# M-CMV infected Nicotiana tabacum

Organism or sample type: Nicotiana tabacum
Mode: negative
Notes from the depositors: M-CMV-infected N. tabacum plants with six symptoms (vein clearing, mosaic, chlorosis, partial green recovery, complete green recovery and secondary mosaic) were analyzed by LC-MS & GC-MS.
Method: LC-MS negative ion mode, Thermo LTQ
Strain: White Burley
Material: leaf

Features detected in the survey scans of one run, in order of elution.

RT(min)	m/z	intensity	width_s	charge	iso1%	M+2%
5.25	174.1	9.8e2	3	-	-	-
5.25	765.6	9.3e2	6	-	-	-
5.26	698.6	2.7e3	3	-	-	-
5.26	651.5	1.9e3	8	-	-	-
5.26	414.4	1.7e3	8	-	-	-
5.26	841.4	1.7e3	5	-	-	-
5.26	557.5	1.5e3	19	-	-	-
5.26	118.1	9.9e2	9	-	-	-
5.26	533.5	9.7e2	19	-	-	-
5.26	502.4	8.8e2	7	-	-	-
5.26	735.5	8.5e2	3	-	-	-
5.26	549.5	8.0e2	3	-	-	-
5.27	359.4	4.8e3	5	-	-	-
5.27	779.5	1.4e3	6	-	-	-
5.27	903.4	1.3e3	3	-	-	-
5.27	273.4	1.2e3	11	-	-	-
5.27	530.4	9.2e2	2	-	-	-
5.27	215.2	8.4e2	5	-	-	-
5.27	95.0	3.3e3	239	-	-	-
5.27	697.7	3.3e3	2	-	-	-
5.27	303.4	2.6e3	4	1	28	-
5.27	809.3	1.7e3	5	-	-	-
5.27	515.5	1.5e3	4	-	-	-
5.27	85.1	1.2e3	73	-	-	-
5.27	716.6	1.1e3	6	-	-	-
5.27	703.7	1.0e3	5	-	-	-
5.27	98.3	9.2e2	7	-	-	-
5.27	923.7	7.7e2	3	-	-	-
5.27	689.6	7.3e2	4	-	-	-
5.28	285.4	4.2e3	6	-	-	-
5.28	592.5	3.8e3	2	-	-	-
5.28	675.2	2.8e3	5	-	-	-
5.28	374.4	1.6e3	7	-	-	-
5.28	677.4	1.5e3	4	-	-	-
5.28	286.4	1.4e3	5	-	-	-
5.28	687.6	1.2e3	7	-	-	-
5.28	807.4	1.2e3	3	-	-	-
5.28	824.5	1.1e3	9	-	-	-
5.28	492.6	1.1e3	12	-	-	-
5.28	729.6	9.3e2	18	-	-	-
5.28	582.4	8.0e2	3	-	-	-
5.29	711.6	4.4e3	3	-	-	-
5.29	233.3	3.1e3	2	-	-	-
5.29	282.6	2.6e3	5	-	-	-
5.29	393.4	2.1e3	5	-	-	-
5.29	614.6	1.8e3	3	-	-	-
5.29	536.7	1.7e3	4	-	-	-
5.29	617.5	1.1e3	4	-	-	-
5.29	714.7	9.0e2	4	-	-	-
5.30	306.4	2.9e3	2	-	-	-
5.30	725.6	2.8e3	4	-	-	-
5.30	598.3	2.4e3	4	-	-	-
5.30	612.7	2.2e3	3	-	-	-
5.30	610.6	2.0e3	4	-	-	-
5.30	811.6	1.5e3	9	-	-	-
5.30	953.4	2.5e3	3	-	-	-
5.30	472.6	1.4e3	3	-	-	-
5.30	955.2	8.7e2	4	-	-	-
5.30	825.7	8.5e2	8	-	-	-
5.31	225.2	4.1e3	4	-	-	-
5.31	358.5	4.0e3	4	-	-	-
5.31	908.2	1.2e3	5	-	-	-
5.31	781.5	1.0e3	4	-	-	-
5.32	853.9	4.9e3	4	-	-	-
5.32	352.4	4.8e3	2	-	-	-
5.32	807.6	3.4e3	5	-	-	-
5.32	872.5	2.0e3	7	-	-	-
5.32	544.5	1.5e3	4	-	-	-
5.33	259.2	3.7e3	2	-	-	-
5.33	413.3	3.0e3	5	-	-	-
5.33	253.3	2.6e3	3	-	-	-
5.33	417.4	2.6e3	4	-	-	-
5.33	400.6	2.2e3	3	-	-	-
5.33	292.5	2.1e3	5	-	-	-
5.33	525.5	2.0e3	3	-	-	-
5.33	479.5	1.9e3	6	-	-	-
5.33	207.3	1.6e3	8	-	-	-
5.33	887.3	1.4e3	3	-	-	-
5.33	848.7	7.2e2	4	-	-	-
5.34	361.3	4.3e3	3	-	-	-
5.34	396.6	4.1e3	4	-	-	-
5.34	596.4	3.0e3	4	-	-	-
5.34	305.4	2.9e3	5	-	-	-
5.34	383.4	2.8e3	7	-	-	-
5.34	356.4	2.6e3	6	-	-	-
5.34	491.4	2.3e3	2	-	-	-
5.34	402.4	2.3e3	9	-	-	-
5.34	524.5	8.1e2	5	-	-	-
5.34	631.2	4.9e3	1	-	-	-
5.34	250.4	4.8e3	5	-	-	-
5.34	539.6	4.3e3	4	1	49	-
5.34	599.4	3.2e3	3	-	-	-
5.34	703.0	2.9e3	2	-	-	-
5.34	579.5	2.8e3	4	-	-	-
5.34	866.2	2.4e3	6	-	-	-
5.34	370.7	2.3e3	3	-	-	-
5.34	840.4	1.9e3	3	-	-	-
5.34	746.4	1.6e3	4	-	-	-
5.34	693.5	1.6e3	5	-	-	-
5.34	769.7	1.2e3	5	-	-	-
